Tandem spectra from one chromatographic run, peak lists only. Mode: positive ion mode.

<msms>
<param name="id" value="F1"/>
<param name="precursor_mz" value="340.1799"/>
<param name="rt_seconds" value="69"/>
<mass_to_charge>110.0711 147.0785 227.1024 244.1283 245.1268 249.0982 266.1219 288.1123 305.1327 323.1461</mass_to_charge>
<intensity>2903 1242 4026 10000 1100 1967 2391 1323 1405 2380</intensity>
</msms>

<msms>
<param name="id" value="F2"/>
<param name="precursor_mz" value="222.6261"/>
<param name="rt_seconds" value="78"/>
<mass_to_charge>115.0847 130.0499 136.9313 158.0631 166.1252 173.0948 173.1300 185.1608 213.1519 221.1259</mass_to_charge>
<intensity>2532 10000 1548 1113 1597 1161 3984 1339 1807 1177</intensity>
</msms>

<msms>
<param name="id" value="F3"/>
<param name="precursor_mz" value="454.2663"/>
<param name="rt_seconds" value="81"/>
<mass_to_charge>180.0776 183.1098 215.1377 228.1382 229.1192 229.1527 240.1278 244.1292 245.1275 454.2645</mass_to_charge>
<intensity>1432 952 6753 766 1794 2991 1165 5176 690 10000</intensity>
</msms>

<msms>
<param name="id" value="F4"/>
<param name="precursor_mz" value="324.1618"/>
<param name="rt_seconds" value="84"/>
<mass_to_charge>177.0938 183.1438 207.1129 229.1148 229.1488 230.1590 235.1035 255.1031 272.1332 273.1337</mass_to_charge>
<intensity>1149 2725 1011 1011 3862 1532 1362 1990 10000 1564</intensity>
</msms>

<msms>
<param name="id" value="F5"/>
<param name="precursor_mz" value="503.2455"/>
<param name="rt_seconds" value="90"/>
<mass_to_charge>187.1093 215.1402 226.0818 243.1079 244.1030 244.1310 245.1366 372.1506 500.2812 503.2451</mass_to_charge>
<intensity>4805 1494 1703 10000 1367 2988 1373 3000 2317 9380</intensity>
</msms>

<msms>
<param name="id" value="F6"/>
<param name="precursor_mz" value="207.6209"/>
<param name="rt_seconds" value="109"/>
<mass_to_charge>84.0465 102.0488 130.0521 147.0671 161.1101 171.1118 178.1144 189.0616 191.0818 199.1017</mass_to_charge>
<intensity>2162 2817 10000 2471 2278 3013 2278 2510 2471 2355</intensity>
</msms>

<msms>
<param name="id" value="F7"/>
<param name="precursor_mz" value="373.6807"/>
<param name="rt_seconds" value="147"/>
<mass_to_charge>132.1030 167.0810 195.0715 197.1273 215.1324 227.1057 243.1342 244.1308 244.1650 259.0794</mass_to_charge>
<intensity>7651 4600 4897 6836 4709 3213 5166 3337 10000 6821</intensity>
</msms>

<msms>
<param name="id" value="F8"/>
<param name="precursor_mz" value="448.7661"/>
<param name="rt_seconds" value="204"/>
<mass_to_charge>116.0714 171.1454 195.1102 199.1443 227.1063 244.1384 245.1298 246.1319 279.1732 342.1839</mass_to_charge>
<intensity>10000 1709 2554 5903 2231 1720 1687 1410 1654 2842</intensity>
</msms>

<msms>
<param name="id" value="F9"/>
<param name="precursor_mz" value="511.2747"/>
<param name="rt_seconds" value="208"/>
<mass_to_charge>116.0706 171.1482 199.1421 244.1286 245.1131 246.1165 283.1295 368.2186 396.2124 511.2726</mass_to_charge>
<intensity>2576 1498 1484 1685 10000 1355 4475 1251 4365 1183</intensity>
</msms>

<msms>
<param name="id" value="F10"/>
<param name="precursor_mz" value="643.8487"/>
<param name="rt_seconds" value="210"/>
<mass_to_charge>178.1328 211.1480 227.1032 229.1250 229.1493 244.1318 245.1276 342.1707 344.1835 583.3381</mass_to_charge>
<intensity>1970 1697 1523 2524 1465 2632 1887 1747 10000 2178</intensity>
</msms>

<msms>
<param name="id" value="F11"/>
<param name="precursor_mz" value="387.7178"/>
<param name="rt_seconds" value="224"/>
<mass_to_charge>183.1138 187.1030 229.1541 230.1454 245.0463 245.1257 285.1313 302.1583 324.1732 340.1954</mass_to_charge>
<intensity>1644 1373 10000 1729 1271 2051 1780 3018 1271 1373</intensity>
</msms>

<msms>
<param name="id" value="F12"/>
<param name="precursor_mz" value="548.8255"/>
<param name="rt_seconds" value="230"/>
<mass_to_charge>116.0731 169.1357 179.0948 197.1287 229.1575 230.1146 245.1275 296.2004 473.2776 474.2778</mass_to_charge>
<intensity>1792 864 896 1412 2300 3818 2559 1453 10000 2123</intensity>
</msms>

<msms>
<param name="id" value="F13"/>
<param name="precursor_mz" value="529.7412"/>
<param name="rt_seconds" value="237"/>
<mass_to_charge>199.1937 229.1537 230.1174 230.1556 244.1178 255.0944 275.1036 283.1078 326.1989 400.1912</mass_to_charge>
<intensity>1373 10000 1306 2010 2781 1742 1709 2563 2094 1508</intensity>
</msms>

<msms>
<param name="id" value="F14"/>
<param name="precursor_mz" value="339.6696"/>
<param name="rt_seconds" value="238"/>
<mass_to_charge>97.1050 109.0867 116.0710 143.1190 149.0740 183.1454 258.0597 264.1719 325.1348 326.1417</mass_to_charge>
<intensity>1316 1140 7920 1356 1376 2180 4224 1395 10000 3223</intensity>
</msms>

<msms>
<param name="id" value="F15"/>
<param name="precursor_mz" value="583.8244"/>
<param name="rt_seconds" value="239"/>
<mass_to_charge>143.0810 215.1399 229.1528 241.1553 242.1477 243.1590 263.1420 344.1797 345.1884 360.1883</mass_to_charge>
<intensity>3286 4751 6855 3972 5674 3098 5200 10000 3948 8511</intensity>
</msms>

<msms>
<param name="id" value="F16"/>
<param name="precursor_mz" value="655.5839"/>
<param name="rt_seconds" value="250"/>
<mass_to_charge>86.0968 101.0676 129.1024 189.1253 197.1278 229.1544 230.1509 341.1755 418.2552 559.2874</mass_to_charge>
<intensity>4458 4253 5132 7539 5776 4077 10000 5630 4282 5718</intensity>
</msms>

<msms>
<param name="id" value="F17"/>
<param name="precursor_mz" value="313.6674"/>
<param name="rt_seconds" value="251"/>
<mass_to_charge>116.0725 160.0471 165.1155 183.1533 200.1680 206.0577 227.0480 273.1314 274.1412 277.2097</mass_to_charge>
<intensity>6372 1588 1274 2079 1412 2864 1372 10000 1451 1863</intensity>
</msms>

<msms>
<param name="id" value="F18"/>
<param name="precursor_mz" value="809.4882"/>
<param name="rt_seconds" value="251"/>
<mass_to_charge>227.1078 229.1520 245.1209 314.1775 342.1747 344.1903 360.1906 409.2477 473.2758 474.2730</mass_to_charge>
<intensity>948 1414 1617 1118 1075 906 2489 1143 10000 4370</intensity>
</msms>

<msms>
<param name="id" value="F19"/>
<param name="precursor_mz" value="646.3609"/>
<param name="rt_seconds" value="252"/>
<mass_to_charge>229.1595 259.1821 260.1776 263.1328 342.1768 348.1918 360.1901 361.1909 643.3770 646.3535</mass_to_charge>
<intensity>2102 1962 1006 2229 1134 1146 10000 3555 1172 4651</intensity>
</msms>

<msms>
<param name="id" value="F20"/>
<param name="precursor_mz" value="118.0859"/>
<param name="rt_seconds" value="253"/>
<mass_to_charge>118.0674 118.0861 118.1209</mass_to_charge>
<intensity>1790 10000 1089</intensity>
</msms>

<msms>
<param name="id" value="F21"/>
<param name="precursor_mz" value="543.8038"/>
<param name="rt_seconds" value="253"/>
<mass_to_charge>116.0708 215.1422 217.1141 218.1007 229.1549 233.1407 250.0956 261.1366 342.1848 473.2768</mass_to_charge>
<intensity>10000 997 785 1052 3320 2534 730 2119 966 1554</intensity>
</msms>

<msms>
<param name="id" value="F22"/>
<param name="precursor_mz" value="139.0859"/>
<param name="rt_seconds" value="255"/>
<mass_to_charge>109.0788 139.0882</mass_to_charge>
<intensity>1317 10000</intensity>
</msms>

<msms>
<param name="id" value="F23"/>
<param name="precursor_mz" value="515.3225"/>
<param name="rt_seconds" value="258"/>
<mass_to_charge>171.1469 195.1028 215.1364 221.1139 230.1413 230.1600 245.1089 246.1122 273.1839 301.1837</mass_to_charge>
<intensity>2349 1857 2281 1633 1790 2842 10000 1969 1768 1700</intensity>
</msms>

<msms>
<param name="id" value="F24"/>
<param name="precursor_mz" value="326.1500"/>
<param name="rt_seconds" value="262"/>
<mass_to_charge>84.0437 118.0718 185.0716 185.1616 213.0654 214.0659 227.1006 244.1209 297.1702 298.1825</mass_to_charge>
<intensity>3555 3976 3976 10000 6268 3676 4037 6026 4097 3555</intensity>
</msms>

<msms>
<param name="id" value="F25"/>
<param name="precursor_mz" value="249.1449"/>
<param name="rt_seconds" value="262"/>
<mass_to_charge>163.0956 178.0147 204.1112 249.1479</mass_to_charge>
<intensity>1294 714 830 10000</intensity>
</msms>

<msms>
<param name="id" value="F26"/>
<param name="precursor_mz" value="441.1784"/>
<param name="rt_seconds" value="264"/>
<mass_to_charge>167.0551 185.0715 189.1055 229.1504 248.1238 266.1288 294.1181 364.1041 439.2825 441.1751</mass_to_charge>
<intensity>1995 2878 1869 1742 3408 10000 7778 1768 2247 7729</intensity>
</msms>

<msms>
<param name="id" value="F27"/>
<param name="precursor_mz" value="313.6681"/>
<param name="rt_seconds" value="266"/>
<mass_to_charge>116.0684 117.0687 186.1188 189.0752 201.1362 205.0671 224.1365 231.0887 261.0712 273.1310</mass_to_charge>
<intensity>3704 1937 1765 1903 2318 3149 1903 2457 2041 10000</intensity>
</msms>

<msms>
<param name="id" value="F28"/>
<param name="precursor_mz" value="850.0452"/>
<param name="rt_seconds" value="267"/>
<mass_to_charge>178.1038 245.1349 245.9299 299.9291 344.1811 563.9573 655.9750 807.9988 808.9803 850.0497</mass_to_charge>
<intensity>1580 1903 1777 1544 2515 1705 1437 10000 1400 3447</intensity>
</msms>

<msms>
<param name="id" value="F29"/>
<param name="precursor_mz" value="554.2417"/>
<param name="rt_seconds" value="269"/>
<mass_to_charge>116.0760 201.1378 229.1512 245.1135 246.1089 264.1181 265.1209 268.1046 292.1043 326.2029</mass_to_charge>
<intensity>2007 1501 1736 1592 2585 6743 3003 1501 10000 1609</intensity>
</msms>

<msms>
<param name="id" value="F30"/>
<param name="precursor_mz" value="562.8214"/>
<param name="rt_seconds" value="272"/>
<mass_to_charge>116.0699 245.1223 300.1214 342.1776 344.1783 427.2554 455.2577 456.2224 472.2370 561.2382</mass_to_charge>
<intensity>2603 3926 3223 5205 10000 2479 3472 3181 3967 2935</intensity>
</msms>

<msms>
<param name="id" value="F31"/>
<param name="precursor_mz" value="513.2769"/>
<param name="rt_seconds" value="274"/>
<mass_to_charge>170.1129 171.1458 229.1553 235.1833 245.1134 246.1185 294.1281 295.1607 359.2034 374.1950</mass_to_charge>
<intensity>1655 1147 1147 1131 10000 1573 1033 2573 2050 1246</intensity>
</msms>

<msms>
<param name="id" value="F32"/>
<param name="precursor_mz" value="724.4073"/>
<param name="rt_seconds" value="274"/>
<mass_to_charge>129.1027 185.1663 248.1596 249.1654 284.1624 302.1695 332.1644 342.1513 360.1584 576.3411</mass_to_charge>
<intensity>2333 1615 10000 2983 1378 1606 2367 2223 4861 1606</intensity>
</msms>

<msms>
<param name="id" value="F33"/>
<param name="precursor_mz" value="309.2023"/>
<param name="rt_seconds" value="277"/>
<mass_to_charge>215.1028 251.0897 253.1675 256.1475 263.0009 263.0541 265.0871 279.1173 291.1963 306.8490</mass_to_charge>
<intensity>6214 4092 4852 5306 9096 7581 10000 4548 4548 8489</intensity>
</msms>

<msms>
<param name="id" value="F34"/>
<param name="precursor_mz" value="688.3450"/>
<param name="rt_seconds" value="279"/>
<mass_to_charge>222.0643 240.0808 326.2052 335.1493 336.1534 363.1602 460.1907 573.2714 574.2794 688.3509</mass_to_charge>
<intensity>2351 2544 10000 7456 2883 2416 3286 2866 2013 2302</intensity>
</msms>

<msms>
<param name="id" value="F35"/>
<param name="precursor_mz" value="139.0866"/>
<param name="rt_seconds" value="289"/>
<mass_to_charge>120.0411 121.0143 121.0497 122.0420 139.0886</mass_to_charge>
<intensity>1647 2125 2065 2096 10000</intensity>
</msms>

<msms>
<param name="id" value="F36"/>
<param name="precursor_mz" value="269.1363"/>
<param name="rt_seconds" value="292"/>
<mass_to_charge>165.0766 211.1444 233.1691 250.1931 252.7142 265.7445 267.1961 269.1398</mass_to_charge>
<intensity>1170 963 1094 792 340 660 604 10000</intensity>
</msms>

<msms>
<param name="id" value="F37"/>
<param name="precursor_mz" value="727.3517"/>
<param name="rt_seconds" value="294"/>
<mass_to_charge>211.1423 261.0764 279.0813 307.0797 326.2090 374.1640 375.1597 402.1529 612.2993 613.3079</mass_to_charge>
<intensity>3503 10000 2766 3545 5430 8481 2583 4570 2050 2008</intensity>
</msms>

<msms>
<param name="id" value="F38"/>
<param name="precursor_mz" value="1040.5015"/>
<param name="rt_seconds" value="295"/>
<mass_to_charge>307.1144 308.1028 376.1887 392.1981 420.1960 682.2917 795.3710 908.4493 909.4669 1040.5042</mass_to_charge>
<intensity>5430 2798 4526 3433 9600 2610 6152 10000 3433 4648</intensity>
</msms>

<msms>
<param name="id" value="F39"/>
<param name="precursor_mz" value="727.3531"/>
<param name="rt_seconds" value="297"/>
<mass_to_charge>183.1523 261.0788 307.0699 326.2039 327.1994 374.1629 375.1659 402.1552 612.2861 727.3616</mass_to_charge>
<intensity>2620 4236 2009 10000 2314 6396 3516 3362 3254 2554</intensity>
</msms>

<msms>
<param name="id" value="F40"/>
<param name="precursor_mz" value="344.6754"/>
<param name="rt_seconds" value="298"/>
<mass_to_charge>86.0928 116.0708 181.1331 245.1851 267.0953 268.0746 269.0807 317.1351 335.1504 336.1526</mass_to_charge>
<intensity>1385 4744 957 928 1071 4158 872 972 10000 2715</intensity>
</msms>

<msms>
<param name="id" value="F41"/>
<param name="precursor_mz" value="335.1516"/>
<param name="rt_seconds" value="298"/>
<mass_to_charge>80.9444 85.0980 136.0771 167.0596 182.0826 195.0897 238.1506 277.1723 304.1235 333.2095</mass_to_charge>
<intensity>1342 1417 1316 1417 10000 1114 1063 1266 1215 1417</intensity>
</msms>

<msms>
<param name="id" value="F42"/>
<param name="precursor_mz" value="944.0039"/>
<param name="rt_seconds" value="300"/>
<mass_to_charge>155.0513 215.1421 264.1149 337.1633 344.1576 456.1772 470.9343 604.3098 798.1996 803.7699</mass_to_charge>
<intensity>9537 7694 8769 6769 9388 8000 6926 10000 6926 8620</intensity>
</msms>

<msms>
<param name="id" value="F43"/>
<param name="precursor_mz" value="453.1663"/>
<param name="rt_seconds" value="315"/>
<mass_to_charge>193.1150 204.0527 209.0725 222.8923 225.0303 248.1196 298.8229 313.0480 334.2678 453.1686</mass_to_charge>
<intensity>1177 2157 2157 1307 1274 1340 1046 1536 1144 10000</intensity>
</msms>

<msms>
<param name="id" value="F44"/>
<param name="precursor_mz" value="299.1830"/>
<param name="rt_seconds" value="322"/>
<mass_to_charge>215.1854 253.1507 253.1799 257.2408 276.0684 279.2298 299.1834</mass_to_charge>
<intensity>596 848 917 1858 826 1124 10000</intensity>
</msms>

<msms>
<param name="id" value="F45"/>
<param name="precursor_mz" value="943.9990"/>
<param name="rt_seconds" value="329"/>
<mass_to_charge>453.9161 466.9123 473.5229 499.1074 506.9271 548.6601 602.2876 698.9775 820.6807 943.9933</mass_to_charge>
<intensity>1818 2153 3015 1866 1578 1914 1722 2488 1962 10000</intensity>
</msms>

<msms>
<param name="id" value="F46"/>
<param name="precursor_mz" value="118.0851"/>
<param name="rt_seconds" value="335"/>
<mass_to_charge>117.0490 118.0607 118.0870</mass_to_charge>
<intensity>1727 1504 10000</intensity>
</msms>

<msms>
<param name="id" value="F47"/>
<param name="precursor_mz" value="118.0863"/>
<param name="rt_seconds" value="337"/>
<mass_to_charge>117.0685 118.0276 118.0906 118.1329</mass_to_charge>
<intensity>2886 1541 10000 2590</intensity>
</msms>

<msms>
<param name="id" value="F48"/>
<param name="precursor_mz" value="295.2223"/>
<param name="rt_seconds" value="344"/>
<mass_to_charge>165.0554 166.0555 179.0505 193.1143 221.1190 222.1163 277.1810 277.2214 278.1830 295.2236</mass_to_charge>
<intensity>1776 826 962 839 10000 1874 5103 1171 1159 4858</intensity>
</msms>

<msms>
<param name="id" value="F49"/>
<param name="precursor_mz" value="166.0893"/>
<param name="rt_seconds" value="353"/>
<mass_to_charge>82.9403 120.0835 122.1057 125.0518 139.1248 162.0004 166.0925</mass_to_charge>
<intensity>1482 2593 3193 509 2222 5186 10000</intensity>
</msms>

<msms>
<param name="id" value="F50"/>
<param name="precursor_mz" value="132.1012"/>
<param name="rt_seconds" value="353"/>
<mass_to_charge>86.0928 132.1013</mass_to_charge>
<intensity>2358 10000</intensity>
</msms>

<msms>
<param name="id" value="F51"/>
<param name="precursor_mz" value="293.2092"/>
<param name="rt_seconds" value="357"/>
<mass_to_charge>190.0421 193.1165 235.1545 236.0636 264.2052 291.0157 291.2001</mass_to_charge>
<intensity>8801 7069 5603 2535 7738 4134 10000</intensity>
</msms>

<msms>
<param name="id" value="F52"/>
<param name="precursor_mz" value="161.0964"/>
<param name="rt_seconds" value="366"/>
<mass_to_charge>121.0655 161.0950</mass_to_charge>
<intensity>1113 10000</intensity>
</msms>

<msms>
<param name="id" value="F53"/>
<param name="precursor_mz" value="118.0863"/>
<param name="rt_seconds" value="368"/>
<mass_to_charge>118.0843 118.1265</mass_to_charge>
<intensity>10000 1425</intensity>
</msms>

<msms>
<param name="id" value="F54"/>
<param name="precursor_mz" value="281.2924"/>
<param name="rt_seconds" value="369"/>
<mass_to_charge>118.9692 120.0787 156.1059 164.9278 254.1313 263.2001 263.2473 277.6950 277.7331 281.2956</mass_to_charge>
<intensity>1519 2025 1329 1677 1171 601 1076 1329 633 10000</intensity>
</msms>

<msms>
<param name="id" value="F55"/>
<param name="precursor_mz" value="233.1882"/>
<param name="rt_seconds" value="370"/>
<mass_to_charge>107.0521 121.0422 123.0811 131.9735 135.0798 136.0849 149.0885 163.1147 191.0949 191.9595</mass_to_charge>
<intensity>2532 2052 1484 1616 4280 1877 5635 10000 1921 1484</intensity>
</msms>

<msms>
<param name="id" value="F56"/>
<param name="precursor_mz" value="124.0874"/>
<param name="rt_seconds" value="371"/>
<mass_to_charge>123.0572 123.0789 123.0938 124.0362 124.0858</mass_to_charge>
<intensity>1178 1680 1630 1153 10000</intensity>
</msms>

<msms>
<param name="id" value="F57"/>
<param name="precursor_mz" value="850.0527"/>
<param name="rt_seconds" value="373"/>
<mass_to_charge>259.9341 266.9279 299.9335 319.9421 564.0008 694.0059 807.9261 807.9953 809.0062 850.0544</mass_to_charge>
<intensity>1567 1405 2649 1810 1810 1594 2028 10000 2162 7759</intensity>
</msms>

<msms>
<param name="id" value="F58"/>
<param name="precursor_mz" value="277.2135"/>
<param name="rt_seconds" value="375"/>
<mass_to_charge>153.1272 168.9835 201.0392 219.0232 220.0915 234.1362 236.1782 237.1316 259.0905 277.2173</mass_to_charge>
<intensity>173 659 706 785 628 502 644 769 706 10000</intensity>
</msms>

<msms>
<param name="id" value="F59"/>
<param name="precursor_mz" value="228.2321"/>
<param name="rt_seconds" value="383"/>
<mass_to_charge>101.0330 107.0878 130.1252 154.1461 181.0959 204.9351 212.1211 228.2282</mass_to_charge>
<intensity>1418 1158 1324 1584 4988 1560 993 10000</intensity>
</msms>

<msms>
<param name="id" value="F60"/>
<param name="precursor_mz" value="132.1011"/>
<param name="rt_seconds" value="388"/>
<mass_to_charge>86.0847 86.0973 103.3254 132.0977</mass_to_charge>
<intensity>1201 2793 503 10000</intensity>
</msms>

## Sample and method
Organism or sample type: Staphylococcus epidermidis
MS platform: maXis
Medium: Tryptic Soy Broth
Extract: methanol
Material: bacterial culture supernatant extract
Setting: healthy human skin isolate
Data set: Staphylococcus healthy skin isolates
Accession: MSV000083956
